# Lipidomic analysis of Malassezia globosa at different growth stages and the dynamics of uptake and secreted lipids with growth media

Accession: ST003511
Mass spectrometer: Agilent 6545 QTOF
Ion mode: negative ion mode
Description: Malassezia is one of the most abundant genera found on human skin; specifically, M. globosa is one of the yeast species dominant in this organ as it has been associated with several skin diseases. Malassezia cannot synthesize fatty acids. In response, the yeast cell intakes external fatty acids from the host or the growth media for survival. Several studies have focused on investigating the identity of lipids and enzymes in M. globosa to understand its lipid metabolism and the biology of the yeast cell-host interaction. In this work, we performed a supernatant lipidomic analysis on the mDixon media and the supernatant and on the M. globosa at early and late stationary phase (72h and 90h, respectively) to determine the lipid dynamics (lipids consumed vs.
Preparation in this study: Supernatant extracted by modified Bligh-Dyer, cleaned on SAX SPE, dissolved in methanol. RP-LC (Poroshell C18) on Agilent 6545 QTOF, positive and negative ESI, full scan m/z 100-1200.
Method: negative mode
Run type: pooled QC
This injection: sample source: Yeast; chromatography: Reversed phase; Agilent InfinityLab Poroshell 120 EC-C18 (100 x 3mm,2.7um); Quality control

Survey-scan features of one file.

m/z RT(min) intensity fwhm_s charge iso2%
204.018 7.48 3.7e3 8 - -
325.185 7.54 1.2e4 3 1 8
339.201 7.54 9.1e3 3 1 9
440.270 7.54 5.7e3 3 - -
281.250 7.54 3.4e5 3 1 2
441.267 7.54 7.7e3 3 1 20
293.179 7.54 7.0e3 3 1 -
437.311 7.54 4.0e3 3 1 12
311.170 7.55 1.0e4 3 1 7
313.079 7.55 5.7e3 5 - -
413.254 7.55 3.4e3 3 - -
563.507 7.56 7.0e3 3 1 -
451.327 7.56 4.4e3 4 - -
165.041 7.56 3.8e3 5 - -
745.613 7.56 3.4e3 4 1 -
423.296 7.56 3.2e3 3 1 -
158.012 7.66 1.0e4 14 - -
134.865 7.67 3.4e3 14 - -
202.019 7.68 3.9e3 12 - -
203.016 7.68 4.7e3 13 - -
726.533 7.71 7.9e3 3 1 -
130.996 7.72 5.0e3 13 - -
515.321 7.80 3.3e3 13 - -
501.308 7.80 7.1e3 4 - -
473.311 7.81 1.2e4 4 - -
529.303 7.81 6.9e3 4 1 -
399.294 7.81 6.1e3 3 - -
325.186 7.81 4.5e3 4 1 -
456.303 7.82 2.9e4 3 - -
722.602 7.82 2.9e4 3 - -
498.312 7.82 1.7e4 4 - -
471.298 7.82 1.3e4 5 - -
471.313 7.82 9.4e3 5 - -
559.236 7.82 6.6e3 3 1 75
795.601 7.82 5.9e3 3 1 17
431.301 7.82 4.7e3 3 - -
528.305 7.82 4.4e3 4 - -
723.599 7.82 1.3e5 3 1 11
457.300 7.82 1.2e5 3 1 5
499.309 7.82 2.5e4 5 1 -
745.613 7.82 2.4e4 4 1 15
443.301 7.82 9.7e3 3 1 26
472.313 7.82 8.5e3 4 - -
725.642 7.82 8.3e3 3 1 14
762.602 7.82 5.7e3 4 1 15
542.304 7.82 5.4e3 4 - -
470.316 7.82 5.3e3 4 - -
503.304 7.82 4.7e3 3 1 12
442.305 7.82 4.6e3 4 - -
497.316 7.82 4.1e3 4 - -
451.327 7.82 4.0e3 3 1 -
867.604 7.82 3.5e3 3 1 33
513.361 7.82 3.5e3 4 1 28
470.302 7.83 7.2e3 4 - -
543.301 7.83 6.6e3 5 1 -
403.308 7.83 6.4e3 3 1 -
839.612 7.83 4.3e3 3 1 25
502.309 7.83 4.1e3 4 - -
883.600 7.83 3.4e3 3 1 19
205.014 7.89 5.7e3 49 - -
765.568 8.04 3.2e3 3 1 18
709.153 8.12 3.2e3 3 1 43
130.996 8.19 6.0e3 49 - -
702.534 8.29 3.1e4 3 1 12
202.019 8.32 4.5e3 49 - -
130.017 8.37 5.5e3 51 - -
175.004 8.46 3.6e3 29 - -
728.549 8.46 2.4e4 4 1 14
203.016 8.47 4.7e3 48 - -
1033.988 8.53 9.5e4 102 - -
797.169 8.58 3.4e3 4 1 43
165.041 8.58 3.8e3 4 1 -
283.265 8.67 5.7e4 3 1 2
443.282 8.68 3.4e3 5 - -
479.358 8.68 3.3e3 3 1 -
165.041 8.69 6.5e3 4 - -
661.442 8.69 7.9e3 2 1 14
202.020 8.76 4.1e3 7 - -
684.522 8.86 3.7e3 4 - -
165.041 8.86 4.5e3 5 - -
309.281 8.86 3.5e3 5 1 -
132.868 8.86 3.3e3 3 - -
479.359 8.87 8.1e3 3 1 9
325.186 8.87 5.0e3 3 - -
339.201 8.87 4.5e3 3 1 -
311.170 8.87 4.1e3 3 1 -
134.865 8.88 3.4e3 4 - -
710.539 9.11 1.1e4 4 1 17
783.172 9.28 4.3e3 5 - -
784.171 9.30 3.3e3 5 - -
730.565 9.47 7.1e3 4 1 -
686.539 9.60 1.7e4 4 1 12
239.060 9.67 3.5e3 4 1 -
712.554 9.74 8.4e3 4 1 17
686.539 9.92 5.6e4 5 1 11
1033.988 10.06 7.6e4 80 - -
712.555 10.08 3.4e4 4 1 14
645.512 10.13 1.1e4 4 1 13
203.016 10.15 5.0e3 455 - -
671.527 10.34 8.4e3 4 1 15
857.190 10.54 5.3e3 5 - -
859.190 10.54 3.3e3 4 1 -
858.192 10.55 3.9e3 5 - -
239.060 10.86 5.3e3 3 1 13
945.207 10.86 3.6e3 4 1 64
204.018 11.10 4.7e3 42 - -
202.019 11.22 4.8e3 266 - -
714.570 11.35 5.7e3 5 - -
653.517 11.70 5.6e3 4 1 -
545.350 11.71 3.3e3 5 1 -
729.618 11.83 8.7e3 7 1 14
931.209 11.89 7.1e3 4 1 55
670.543 11.94 5.0e3 4 1 15
1033.988 12.04 9.8e4 49 - -
313.079 12.13 3.4e3 4 1 -
675.523 12.59 4.3e3 5 1 17
630.521 12.74 1.8e4 5 - -
701.538 12.74 3.3e3 5 1 19
629.517 12.76 3.7e4 5 - -
631.524 12.77 3.9e3 6 - -
655.533 12.92 2.9e4 5 1 12
1175.780 13.05 9.7e3 5 1 -
1005.228 13.24 7.1e3 5 1 64
165.041 13.37 4.3e3 4 - -
1093.245 13.37 3.6e3 4 1 79
1033.988 13.63 8.7e4 101 - -
1027.869 13.86 7.5e3 5 - -
1028.872 13.89 5.4e3 5 1 15
607.460 14.17 3.3e3 6 - -
657.549 14.36 4.2e3 5 1 -
581.529 14.45 6.9e3 4 - -
1079.248 14.55 6.9e3 5 1 84
239.060 14.55 4.2e3 5 - -
165.041 14.56 4.5e3 4 - -
1167.264 14.56 4.0e3 4 1 93
159.009 15.09 1.4e4 380 - -
158.012 15.10 1.1e4 377 - -
325.185 15.15 3.9e3 9 - -
130.017 15.17 7.7e3 35 - -
157.015 15.17 3.5e3 16 - -
131.014 15.24 9.3e3 153 - -
175.004 15.26 4.6e3 23 - -
205.014 15.26 5.5e3 171 - -
531.318 15.30 3.3e3 68 - -
130.000 15.35 5.2e3 94 - -
130.996 15.37 1.1e4 314 - -
174.007 15.42 3.6e3 22 - -
239.060 15.65 5.1e3 4 1 -
1241.283 15.67 3.6e3 4 1 95
1153.266 15.76 6.8e3 5 1 82
609.560 16.09 7.1e3 6 1 13
529.465 16.50 5.9e3 6 1 -
515.323 16.60 7.0e3 206 - -
727.502 16.65 6.1e3 6 1 18
657.515 16.65 4.3e3 5 1 15
165.041 16.67 4.9e3 5 1 -
239.060 16.69 5.6e3 5 1 18
313.079 16.69 4.9e3 5 1 18
223.029 16.69 4.0e3 5 1 28
1315.302 16.69 4.3e3 5 1 99
1228.286 16.86 7.1e3 5 - -
1227.285 16.87 6.3e3 5 - -
1229.285 16.88 6.6e3 5 1 45
516.325 17.26 3.2e3 142 - -
514.326 17.28 5.2e3 164 - -
1390.321 17.61 3.8e3 5 1 75
165.041 17.62 6.0e3 4 1 16
313.080 17.62 4.1e3 6 1 20
239.060 17.63 4.8e3 5 - -
637.592 17.64 4.1e3 6 1 18
1301.304 17.88 7.4e3 4 1 102
685.547 18.13 9.5e3 6 1 14
755.534 18.14 1.5e4 5 1 18
754.537 18.14 7.3e3 5 - -
461.311 18.27 3.4e3 42 - -
1465.340 18.46 3.7e3 4 - -
239.060 18.46 8.1e3 5 1 15
313.079 18.46 4.2e3 4 1 18
1463.340 18.46 3.2e3 4 1 -
165.041 18.47 7.5e3 5 1 13
223.029 18.47 4.5e3 6 - -
1375.323 18.79 9.3e3 4 1 102
1374.326 18.79 3.5e3 4 - -
1011.874 18.92 3.4e3 6 1 -
1217.136 19.06 3.4e3 7 - -
1218.137 19.07 4.6e3 6 1 -
165.041 19.22 6.0e3 5 - -
239.060 19.23 8.9e3 4 1 -
1538.359 19.23 3.3e3 4 1 87
223.029 19.25 4.9e3 5 1 16
313.079 19.25 4.3e3 5 - -
461.311 19.26 3.7e3 47 - -
1158.170 19.41 5.6e3 14 1 85
1157.170 19.42 5.3e3 7 - -
783.565 19.50 9.6e3 5 1 -
782.568 19.50 4.1e3 6 - -
713.578 19.51 7.3e3 6 1 17
486.313 19.52 1.9e4 310 - -
1449.341 19.61 5.2e3 4 1 -
223.029 19.91 4.5e3 5 - -
165.041 19.92 5.3e3 5 - -
239.060 19.93 7.2e3 5 - -
313.079 19.93 4.8e3 5 1 -
1523.361 20.35 4.9e3 4 1 -
239.060 20.57 6.8e3 4 - -
313.080 20.57 4.4e3 5 1 23
223.029 20.58 3.9e3 5 - -
165.041 20.58 6.2e3 4 - -
311.170 20.85 3.6e3 212 - -
325.185 20.94 4.8e3 180 - -
1597.380 21.02 5.4e3 4 1 -
339.201 21.10 3.8e3 44 - -
313.079 21.14 3.7e3 5 - -
239.060 21.14 8.2e3 4 - -
165.041 21.15 5.2e3 5 - -
223.029 21.15 4.5e3 5 - -
489.314 21.22 3.9e3 38 - -
103.002 21.24 3.2e3 25 - -
457.300 21.36 7.9e3 3 1 -
657.395 21.36 6.9e3 3 1 18
473.313 21.36 4.7e3 11 1 -
459.315 21.36 3.5e3 5 - -
204.997 21.36 3.7e3 7 - -
223.028 21.36 3.4e3 3 1 -
429.269 21.37 5.3e3 4 1 -
219.049 21.37 3.6e3 8 - -
1671.399 21.62 4.9e3 4 1 -
239.060 21.67 7.2e3 4 1 11
165.041 21.67 4.5e3 5 - -
313.079 21.68 3.6e3 5 1 32
223.029 21.69 3.5e3 5 - -
515.323 21.75 3.9e3 35 - -
488.313 21.91 1.2e4 37 - -
461.311 21.91 3.4e3 34 - -
204.997 22.05 5.8e3 7 - -
761.600 22.06 5.7e3 5 1 -
459.315 22.06 5.0e3 7 - -
187.003 22.06 3.2e3 10 - -
657.395 22.06 2.0e4 5 1 14
457.300 22.06 1.7e4 5 1 -
429.268 22.06 9.6e3 5 1 -
456.303 22.06 4.8e3 5 - -
219.049 22.06 4.4e3 8 - -
565.380 22.07 4.3e3 6 - -
417.323 22.08 5.2e3 8 - -
445.319 22.08 4.0e3 8 - -
130.000 22.10 3.8e3 12 - -
223.029 22.17 3.6e3 12 - -
239.060 22.17 5.5e3 5 - -
165.041 22.18 4.2e3 6 - -
313.079 22.18 3.2e3 6 1 17
1745.417 22.18 4.6e3 4 1 -
515.323 22.45 3.9e3 31 - -
486.313 22.59 2.1e4 31 - -
239.060 22.67 7.4e3 6 1 -
165.041 22.67 6.4e3 8 1 16
313.079 22.68 5.4e3 6 1 -
223.029 22.68 6.4e3 6 - -
657.395 22.69 1.9e4 7 - -
457.300 22.69 1.5e4 7 1 -
1819.437 22.69 7.7e3 4 1 -
291.052 22.71 5.2e3 5 - -
297.048 22.71 3.2e3 6 - -
219.049 22.71 7.0e3 6 - -
762.603 22.71 4.9e3 7 1 24
204.997 22.72 5.8e3 9 - -
218.053 22.72 4.1e3 7 - -
429.269 22.72 8.5e3 7 1 7
417.324 22.72 5.3e3 11 1 12
456.303 22.72 3.7e3 7 - -
658.398 22.73 9.5e3 8 1 -
761.600 22.73 7.4e3 7 - -
459.315 22.73 5.9e3 10 - -
565.380 22.73 4.6e3 7 1 -
1677.394 22.93 4.0e3 5 1 65
1676.395 22.95 3.3e3 5 - -
515.323 23.03 3.4e3 27 - -
239.060 23.05 4.2e3 5 - -
165.041 23.05 3.8e3 5 1 -
489.313 23.10 4.1e3 30 - -
487.310 23.17 4.3e4 32 - -
457.300 23.27 1.5e4 7 - -
291.052 23.27 6.4e3 6 1 -
204.997 23.27 6.3e3 9 - -
219.049 23.28 8.0e3 6 - -
223.029 23.28 5.6e3 7 - -
130.017 23.28 3.6e3 7 - -
290.055 23.28 4.3e3 5 - -
145.049 23.28 3.4e3 6 - -
761.600 23.29 9.5e3 7 1 -
565.380 23.29 5.4e3 8 - -
204.001 23.29 3.7e3 7 - -
187.003 23.29 3.3e3 8 - -
429.269 23.29 9.9e3 7 1 8
658.398 23.29 9.0e3 8 - -
218.053 23.29 4.7e3 6 - -
456.303 23.30 4.6e3 6 - -
501.363 23.30 4.2e3 8 1 -
445.318 23.30 4.1e3 13 - -
657.395 23.31 1.9e4 8 - -
458.307 23.31 4.2e3 5 - -
417.323 23.33 5.0e3 10 - -
459.315 23.34 6.4e3 11 1 -
239.060 23.44 4.5e3 5 1 13
165.041 23.45 3.8e3 4 1 21
515.323 23.57 3.6e3 24 - -
658.398 23.78 7.9e3 11 1 -
204.000 23.79 3.6e3 9 - -
291.051 23.80 7.3e3 6 - -
204.997 23.80 6.5e3 10 - -
239.060 23.81 1.4e4 4 1 13
165.041 23.81 1.1e4 4 1 -
191.000 23.81 3.5e3 6 - -
219.049 23.81 1.0e4 6 - -
313.079 23.81 9.2e3 4 1 -
223.029 23.81 9.0e3 8 1 15
762.602 23.81 6.8e3 8 - -
290.055 23.81 6.3e3 5 - -
565.380 23.81 5.1e3 10 - -
145.049 23.81 3.3e3 7 - -
457.300 23.82 1.3e4 8 - -
429.269 23.82 7.3e3 8 1 -
218.053 23.83 4.5e3 6 - -
456.303 23.83 3.4e3 8 - -
657.395 23.84 1.7e4 11 - -
761.600 23.84 1.3e4 8 - -
458.306 23.84 4.1e3 3 - -
763.602 23.84 3.5e3 7 1 -
1823.431 23.86 7.8e3 4 1 -
371.067 23.87 3.5e3 7 - -
297.048 23.88 5.2e3 8 - -
458.316 23.89 3.6e3 16 - -
115.921 24.10 3.5e3 90 - -
461.312 24.14 3.4e3 39 - -
429.268 24.17 5.9e3 14 - -
371.067 24.17 5.2e3 5 - -
1898.453 24.17 2.5e4 3 1 -
1897.451 24.17 1.3e4 4 - -
297.048 24.17 8.4e3 5 1 21
291.051 24.19 9.6e3 5 1 -
290.055 24.19 7.0e3 6 - -
145.049 24.19 4.5e3 5 - -
191.001 24.19 4.0e3 6 - -
219.049 24.20 1.4e4 5 1 -
305.048 24.20 3.4e3 5 1 15
159.009 24.21 5.5e3 10 - -
457.300 24.22 9.8e3 26 - -
658.398 24.24 8.6e3 27 1 -
165.041 24.25 9.6e3 5 1 -
313.079 24.25 8.0e3 4 1 23
458.315 24.25 3.7e3 12 - -
501.362 24.26 3.3e3 13 - -
657.395 24.27 1.8e4 26 - -
459.315 24.29 7.6e3 13 1 -
445.318 24.29 5.5e3 12 - -
473.313 24.32 6.3e3 51 - -
417.323 24.34 5.8e3 29 - -
486.314 24.34 1.4e4 11 - -
488.313 24.34 9.8e3 11 - -
293.178 24.35 4.4e3 45 - -
1971.468 24.37 8.7e3 4 - -
1972.470 24.38 1.8e4 4 1 -
452.296 24.40 3.3e3 33 - -
305.048 24.41 3.6e3 5 1 15
191.000 24.42 5.5e3 5 - -
204.000 24.42 4.4e3 6 - -
304.052 24.42 4.4e3 4 - -
144.052 24.42 3.5e3 5 - -
105.017 24.42 3.9e3 7 - -
319.101 24.42 3.3e3 3 - -
204.997 24.44 8.4e3 37 - -
763.601 24.44 3.5e3 42 - -
1175.778 24.44 3.3e3 5 - -
761.600 24.44 1.0e4 28 - -
165.041 24.47 1.1e4 5 - -
486.314 24.50 1.0e4 7 - -
371.067 24.50 5.0e3 6 - -
297.048 24.50 8.2e3 14 - -
459.315 24.51 6.2e3 8 1 -
487.310 24.52 2.3e4 7 1 -
458.316 24.53 3.5e3 5 - -
565.380 24.55 6.8e3 38 - -
313.079 24.56 8.8e3 25 - -
130.000 24.56 6.8e3 135 - -
219.049 24.57 1.5e4 6 1 -
145.049 24.57 6.3e3 5 - -
290.055 24.58 1.0e4 5 - -
105.017 24.58 3.8e3 5 - -
158.012 24.58 3.8e3 8 - -
745.612 24.60 6.4e3 78 - -
223.029 24.61 1.4e4 26 1 -
239.060 24.61 1.4e4 21 - -
240.061 24.63 3.2e3 15 - -
487.311 24.65 1.6e4 4 1 10
459.315 24.65 4.6e3 5 - -
486.314 24.65 6.7e3 5 - -
762.602 24.66 6.0e3 43 - -
291.052 24.68 1.4e4 5 - -
451.293 24.68 9.3e3 43 - -
218.053 24.69 9.2e3 16 - -
